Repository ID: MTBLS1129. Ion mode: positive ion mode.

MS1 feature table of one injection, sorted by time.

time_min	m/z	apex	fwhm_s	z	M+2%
3.33	830.592	1.0e4	3	-	-
3.33	906.013	8.7e3	3	-	-
3.33	779.522	7.6e3	3	-	-
3.33	711.943	7.4e3	3	-	-
3.33	769.704	6.5e3	5	-	-
3.33	849.866	6.0e3	4	-	-
3.34	769.339	3.3e4	3	-	-
3.34	769.522	2.0e4	3	-	-
3.34	846.368	1.4e4	4	-	-
3.34	712.085	1.1e4	3	-	-
3.34	830.764	7.3e3	4	-	-
3.34	846.070	2.9e4	4	-	-
3.34	272.936	7.8e3	4	-	-
3.34	858.411	6.1e3	2	-	-
3.34	858.203	5.1e3	2	-	-
3.35	240.150	2.0e4	3	1	-
3.35	939.959	1.6e4	4	-	-
3.35	592.370	6.0e3	2	1	-
3.35	576.373	5.6e3	3	1	-
3.35	750.462	2.6e4	2	1	-
3.35	467.304	8.4e3	2	-	-
3.36	536.281	2.5e4	2	2	-
3.36	940.074	1.5e4	4	-	-
3.36	156.040	1.0e4	129	-	-
3.36	254.060	7.9e3	2	-	-
3.36	177.953	5.9e3	8	-	-
3.36	276.041	1.3e4	2	-	-
3.36	940.298	9.0e3	4	-	-
3.36	236.999	5.1e3	11	-	-
3.37	940.186	1.3e4	5	-	-
3.37	942.393	1.1e4	2	2	-
3.37	594.296	6.9e3	2	2	-
3.37	594.549	6.7e3	3	2	-
3.37	940.410	5.2e3	6	-	-
3.37	641.582	6.1e3	2	3	-
3.38	489.313	1.0e4	2	2	-
3.38	491.792	5.2e3	2	2	-
3.39	922.508	9.7e3	4	-	-
3.39	830.669	9.1e3	3	-	-
3.39	940.060	7.7e3	3	-	-
3.39	922.730	7.0e3	3	-	-
3.39	655.955	5.6e3	2	-	-
3.39	237.002	5.0e3	3	-	-
3.40	425.397	4.9e4	2	-	-
3.40	411.190	1.2e4	2	-	-
3.40	425.558	9.2e3	1	-	-
3.40	922.618	8.2e3	4	-	-
3.40	871.345	8.1e3	2	-	-
3.40	991.563	7.8e3	4	-	-
3.40	427.395	6.8e3	2	-	-
3.40	656.154	5.8e3	2	-	-
3.41	830.361	1.1e4	3	-	-
3.41	463.142	5.4e3	2	-	-
3.41	255.942	1.1e4	2	-	-
3.41	881.390	7.2e3	3	-	-
3.42	932.884	1.1e4	5	-	-
3.42	881.229	8.1e3	3	-	-
3.42	933.296	7.5e3	3	-	-
3.42	387.139	6.7e3	2	-	-
3.42	511.327	1.1e4	2	2	-
3.42	933.185	9.5e3	3	-	-
3.42	387.133	6.8e3	2	-	-
3.42	513.805	6.7e3	2	-	-
3.43	203.063	1.5e4	3	1	-
3.43	388.192	6.4e3	2	-	-
3.43	758.421	5.7e3	3	1	-
3.43	805.390	7.3e3	2	-	-
3.44	805.193	8.0e3	3	-	-
3.44	805.587	6.5e3	2	-	-
3.44	637.863	5.6e3	2	-	-
3.44	842.597	5.1e3	2	-	-
3.44	805.185	5.3e3	3	-	-
3.45	411.171	2.2e4	2	-	-
3.45	533.340	1.3e4	2	2	-
3.45	413.168	7.4e3	2	-	-
3.45	535.818	6.4e3	3	2	-
3.45	433.154	5.7e3	2	-	-
3.46	241.114	7.2e3	2	-	-
3.47	329.185	9.3e3	2	1	-
3.47	573.278	5.7e3	2	2	-
3.48	555.355	1.4e4	2	2	-
3.48	304.247	1.0e4	2	-	-
3.48	750.461	9.8e3	2	1	-
3.48	557.828	8.1e3	2	-	-
3.48	272.933	8.1e3	5	-	-
3.48	236.999	5.5e3	5	-	-
3.48	933.062	6.0e3	2	-	-
3.49	229.140	5.4e3	7	-	-
3.49	835.161	5.0e3	3	-	-
3.50	255.945	1.3e4	2	-	-
3.50	577.368	1.4e4	2	2	-
3.50	331.208	9.8e3	4	-	-
3.50	579.843	7.1e3	2	2	-
3.50	237.002	5.2e3	3	-	-
3.51	184.002	1.3e4	128	-	-
3.51	81.520	1.3e4	96	-	-
3.52	298.043	4.7e4	1	-	-
3.52	241.980	3.1e4	3	-	-
3.52	318.877	1.2e4	2	-	-
3.52	231.907	1.0e4	51	-	-
3.52	101.950	8.8e3	72	-	-
3.52	280.098	8.6e3	2	-	-
3.52	151.034	8.0e3	36	-	-
3.53	599.380	1.4e4	2	2	-
3.54	193.131	6.0e3	3	-	-
3.55	712.051	2.0e4	2	3	-
3.55	621.392	1.3e4	2	2	-
3.55	678.977	9.2e3	2	-	-
3.55	623.867	5.6e3	1	2	-
3.55	686.163	5.1e3	2	-	-
3.56	678.573	1.4e4	2	-	-
3.56	678.777	1.3e4	2	-	-
3.56	848.215	1.3e4	2	-	-
3.56	847.959	1.1e4	2	2	-
3.56	678.372	7.4e3	2	1	-
3.56	847.710	7.3e3	2	1	-
3.56	648.767	7.0e3	2	2	-
3.57	779.404	6.6e3	2	3	-
3.57	359.142	2.6e4	2	1	-
3.57	255.945	1.3e4	2	-	-
3.57	177.951	5.8e3	9	-	-
3.58	643.401	1.1e4	2	2	-
3.58	643.407	9.6e3	3	2	-
3.60	373.159	3.8e4	2	1	-
3.60	695.883	4.1e4	2	2	-
3.60	476.907	2.3e4	2	3	-
3.60	706.874	1.8e4	2	2	-
3.60	714.852	1.6e4	1	2	-
3.60	613.343	1.3e4	2	2	-
3.60	291.205	1.2e4	2	-	-
3.60	665.418	1.1e4	2	2	-
3.60	236.168	5.5e3	4	-	-
3.60	667.892	5.4e3	2	2	-
3.61	118.064	9.7e3	75	-	-
3.61	742.433	5.5e3	4	1	-
3.62	149.060	1.6e4	3	-	-
3.62	430.329	1.7e4	2	1	-
3.62	720.451	1.5e4	4	1	-
3.62	687.428	1.0e4	2	2	-
3.62	199.130	6.7e3	1	-	-
3.62	576.373	6.0e3	4	1	-
3.62	464.300	5.9e3	2	3	-
3.62	689.908	5.6e3	2	2	-
3.63	646.576	3.4e4	2	2	-
3.63	646.327	2.4e4	2	2	-
3.63	861.429	8.7e3	3	3	-
3.63	239.966	7.8e3	125	1	-
3.63	656.057	6.0e3	3	-	-
3.64	272.936	8.4e3	4	-	-
3.64	709.444	1.1e4	2	2	-
3.64	478.975	7.0e3	2	-	-
3.64	736.403	6.9e3	3	2	-
3.64	736.651	6.4e3	2	-	-
3.64	480.625	5.9e3	2	3	-
3.65	788.933	6.5e3	2	2	-
3.65	331.204	6.1e3	2	-	-
3.65	177.953	5.8e3	13	-	-
3.66	493.652	9.1e3	2	3	-
3.66	731.455	8.7e3	2	2	-
3.66	495.302	7.0e3	3	3	-
3.67	142.976	3.4e4	103	-	-
3.67	760.579	5.7e3	9	-	-
3.67	711.396	7.0e3	2	2	-
3.68	558.365	9.3e3	2	1	-
3.68	509.978	8.9e3	2	3	-
3.68	884.682	1.3e4	3	-	-
3.68	508.327	1.1e4	2	3	-
3.68	737.569	1.1e4	3	-	-
3.68	884.879	1.1e4	2	-	-
3.68	884.478	9.8e3	3	-	-
3.68	737.739	8.0e3	2	-	-
3.68	753.472	7.8e3	2	-	-
3.68	885.074	6.8e3	3	-	-
3.68	580.347	5.9e3	2	-	-
3.69	737.407	1.3e4	3	-	-
3.70	523.001	1.2e4	2	3	-
3.70	775.485	8.0e3	3	2	-
3.71	524.654	9.6e3	2	3	-
3.71	218.151	5.6e3	13	-	-
3.71	593.331	5.5e3	3	1	-
3.72	537.677	1.2e4	2	3	-
3.72	539.328	1.0e4	2	3	-
3.72	797.493	7.3e3	2	2	-
3.73	595.348	8.4e3	2	1	-
3.73	591.316	7.8e3	2	1	-
3.73	199.187	5.2e3	24	-	-
3.74	272.200	1.6e4	2	-	-
3.74	552.353	1.5e4	2	3	-
3.74	554.003	1.2e4	2	3	-
3.74	819.504	5.8e3	1	2	-
3.74	337.226	9.7e3	2	1	-
3.75	567.030	1.4e4	2	3	-
3.75	568.679	1.3e4	2	3	-
3.75	841.518	5.7e3	2	2	-
3.76	255.945	1.2e4	3	-	-
3.76	326.085	9.2e3	2	-	-
3.76	158.961	7.4e3	128	-	-
3.76	272.933	8.2e3	13	-	-
3.77	581.704	1.4e4	2	3	-
3.77	583.353	1.1e4	2	3	-
3.77	914.691	1.1e4	3	-	-
3.77	768.238	8.3e3	3	2	-
3.77	768.571	5.5e3	3	-	-
3.77	863.533	5.4e3	2	-	-
3.78	761.913	3.7e4	2	-	-
3.78	914.093	3.2e4	2	-	-
3.78	761.743	2.6e4	2	3	-
3.78	914.297	2.6e4	2	-	-
3.78	913.890	2.4e4	3	1	-
3.78	762.252	2.1e4	2	-	-
3.78	914.494	2.1e4	2	-	-
3.78	342.263	1.8e4	2	1	-
3.78	913.691	9.5e3	3	-	-
3.78	768.068	7.8e3	2	3	-
3.78	921.682	6.2e3	3	-	-
3.78	921.886	5.4e3	2	-	-
3.78	893.235	5.0e3	2	-	-
3.78	596.377	1.4e4	3	3	-
3.78	761.575	1.2e4	3	1	-
3.78	598.032	1.1e4	2	3	-
3.79	236.999	5.7e3	20	-	-
3.79	385.147	1.7e4	3	1	-
3.79	255.942	1.2e4	2	-	-
3.80	611.059	1.3e4	2	3	-
3.80	197.172	1.2e4	185	-	-
3.80	612.707	8.6e3	2	3	-
3.80	782.559	5.3e3	4	-	-
3.80	124.086	6.2e3	56	-	-
3.81	625.731	1.3e4	2	3	-
3.81	627.380	9.3e3	2	3	-
3.82	272.936	7.8e3	4	-	-
3.82	204.173	5.4e3	2	-	-
3.82	929.574	5.2e3	2	2	-
3.82	720.450	2.2e4	2	1	-
3.82	742.434	2.0e4	2	1	-
3.82	786.597	9.2e3	11	-	-
3.83	640.407	1.1e4	2	3	-
3.83	486.297	5.1e3	1	-	-
3.83	642.057	7.9e3	2	3	-
3.83	844.250	7.5e3	2	-	-
3.83	82.014	6.1e3	126	-	-
3.84	655.084	1.1e4	2	3	-
3.84	656.732	7.8e3	2	3	-
3.84	497.058	6.1e3	2	-	-
3.84	497.311	5.5e3	2	-	-
3.85	130.966	2.3e4	130	-	-
3.85	669.753	9.0e3	2	3	-
3.85	508.317	6.9e3	2	-	-
3.85	507.073	6.2e3	2	-	-
3.85	506.825	5.7e3	2	-	-
3.86	671.408	6.7e3	2	3	-
3.86	508.065	6.3e3	2	2	-
3.86	716.457	4.8e4	3	1	9
3.86	558.362	4.6e4	3	1	6
3.86	522.341	1.9e4	3	1	-
3.86	734.957	1.4e4	2	-	-
3.86	772.424	1.2e4	3	-	-
3.86	255.945	1.2e4	5	-	-
3.86	698.446	1.0e4	2	-	-
3.86	684.433	7.8e3	2	3	-
3.86	519.070	7.8e3	2	-	-
3.86	576.619	7.0e3	2	-	-
3.86	756.732	5.7e3	2	-	-
3.87	540.351	1.3e4	3	-	-
3.87	519.319	7.6e3	2	-	-
3.87	518.079	7.3e3	2	-	-
3.87	517.833	7.0e3	2	2	-
3.87	686.084	5.2e3	2	3	-
3.87	784.580	5.5e3	15	1	-
3.87	177.953	5.1e3	8	-	-
3.88	699.103	8.3e3	2	3	-
3.88	528.839	7.2e3	2	2	-
3.88	700.757	5.6e3	2	-	-
3.88	748.448	1.0e4	8	-	-
3.88	530.325	8.6e3	2	-	-
3.88	529.090	7.4e3	2	-	-
3.88	530.071	7.1e3	2	2	-
3.89	541.335	1.0e4	2	-	-
3.89	758.569	9.6e3	23	-	-
3.89	539.843	8.4e3	2	-	-
3.89	715.432	5.8e3	2	3	-
3.89	540.098	9.6e3	2	-	-
3.89	541.083	9.1e3	2	2	-
3.89	713.779	7.6e3	2	3	-
3.89	542.579	5.1e3	2	-	-
3.90	208.943	5.5e3	93	-	-
3.90	552.342	1.3e4	2	-	-
3.90	551.103	1.2e4	3	-	-
3.90	552.087	1.0e4	2	-	-
3.90	550.852	9.2e3	2	2	-
3.90	728.456	6.4e3	3	3	-
3.91	782.559	6.1e3	4	1	-
3.91	553.331	5.3e3	2	-	-
3.91	744.785	5.2e3	2	3	-
3.91	401.152	2.1e4	2	1	-
3.91	562.111	1.5e4	2	-	-
3.91	563.093	1.3e4	2	-	-
3.91	561.858	1.1e4	2	2	-
3.91	743.128	8.3e3	2	3	-
3.91	564.589	6.6e3	2	-	-
3.93	574.353	1.5e4	2	-	-
3.93	574.105	1.4e4	2	2	-
3.93	573.116	1.3e4	2	-	-
3.93	572.864	1.1e4	2	2	-
3.93	575.598	6.4e3	2	-	-
3.93	759.463	5.6e3	2	3	-
3.93	575.343	6.4e3	2	2	-
3.93	757.807	6.3e3	2	3	-
3.94	584.121	1.6e4	2	-	-
3.94	585.361	1.6e4	2	-	-
3.94	583.871	1.4e4	2	2	-
3.94	585.110	1.3e4	2	2	-
3.94	772.481	7.0e3	3	-	-
3.94	808.580	5.9e3	10	-	-
3.94	584.625	5.6e3	1	-	-
3.94	596.869	5.4e3	1	-	-
3.95	596.367	1.9e4	2	-	-
3.95	595.128	1.9e4	2	-	-
3.95	594.878	1.6e4	2	2	-
3.95	596.118	1.5e4	2	2	-
3.95	787.162	6.7e3	1	-	-
3.95	789.138	5.4e3	2	-	-
3.95	590.872	5.1e3	2	-	-
3.95	607.370	1.9e4	2	1	-
3.95	607.127	1.6e4	2	2	-
3.95	802.174	8.3e3	2	3	-
3.95	782.569	7.1e3	7	1	-
3.95	597.359	6.9e3	2	-	-
3.95	607.875	6.1e3	2	-	-
3.95	787.825	5.6e3	2	-	-
3.95	785.593	5.4e3	3	-	-
3.96	605.888	1.8e4	2	-	-
3.96	801.827	7.5e3	3	-	-
3.96	803.481	6.9e3	2	-	-
3.96	606.635	6.2e3	2	-	-
3.96	608.870	5.7e3	2	-	-
3.96	601.878	5.5e3	2	-	-
3.96	606.131	2.0e4	2	-	-
3.96	617.643	7.4e3	2	-	-
3.96	612.888	6.8e3	2	-	-
3.96	498.314	5.7e3	2	-	-
3.96	818.495	5.3e3	2	-	-
3.97	617.142	2.5e4	2	-	-
3.97	618.382	2.3e4	2	-	-
3.97	616.889	1.9e4	2	2	-
3.97	618.129	1.8e4	2	-	-
3.97	786.599	1.5e4	14	-	-
3.97	760.582	1.2e4	19	-	-
3.97	816.841	1.0e4	2	-	-
3.97	619.372	9.0e3	2	2	-
3.97	817.175	7.1e3	2	-	-
3.97	618.882	6.4e3	2	-	-
3.97	759.565	5.1e3	6	-	-
3.97	628.150	2.9e4	2	-	-
3.97	629.387	2.5e4	2	-	-
3.97	629.135	2.0e4	2	2	-
3.97	507.116	1.0e4	2	-	-
3.97	831.185	8.9e3	2	-	-
3.97	506.917	7.6e3	2	-	-
3.97	833.169	7.2e3	2	-	-
3.97	623.890	7.0e3	2	-	-
3.98	627.898	2.4e4	2	2	-
3.98	630.635	1.1e4	2	-	-
3.98	630.380	8.9e3	2	2	-
3.98	514.930	8.6e3	2	-	-
3.98	628.653	7.8e3	2	-	-
3.98	629.888	7.5e3	2	-	-
3.98	831.856	7.5e3	3	-	-
3.98	506.124	5.1e3	2	-	-
3.98	639.156	3.5e4	2	-	-
3.98	640.393	3.0e4	2	-	-
3.98	638.905	2.4e4	2	2	-
3.98	640.143	2.3e4	2	2	-
3.98	515.921	1.6e4	2	-	-
3.98	515.717	1.3e4	2	-	-
3.98	846.188	1.2e4	3	-	-
3.98	516.916	1.1e4	2	-	-
3.98	639.655	9.7e3	2	-	-
3.98	847.511	9.5e3	3	3	-
3.98	517.112	8.4e3	2	-	-
3.98	512.515	8.1e3	2	-	-
3.98	515.131	6.2e3	2	-	-
3.98	511.524	6.1e3	2	-	-
3.98	512.315	5.8e3	2	-	-
3.98	634.646	5.7e3	2	2	-
3.99	641.640	1.5e4	2	-	-
3.99	641.386	1.1e4	2	2	-
3.99	640.897	1.0e4	2	-	-
3.99	721.200	8.8e3	3	-	-
3.99	272.936	6.7e3	3	-	-
3.99	645.647	6.2e3	2	-	-
3.99	650.161	4.3e4	2	-	-
3.99	651.402	3.5e4	2	-	-
3.99	649.911	3.0e4	2	2	-
3.99	651.151	2.7e4	2	2	-
3.99	524.725	2.4e4	3	-	-
3.99	524.527	1.9e4	2	-	-
3.99	524.929	1.6e4	2	-	-
3.99	525.720	1.5e4	3	-	-
3.99	523.738	1.4e4	2	-	-
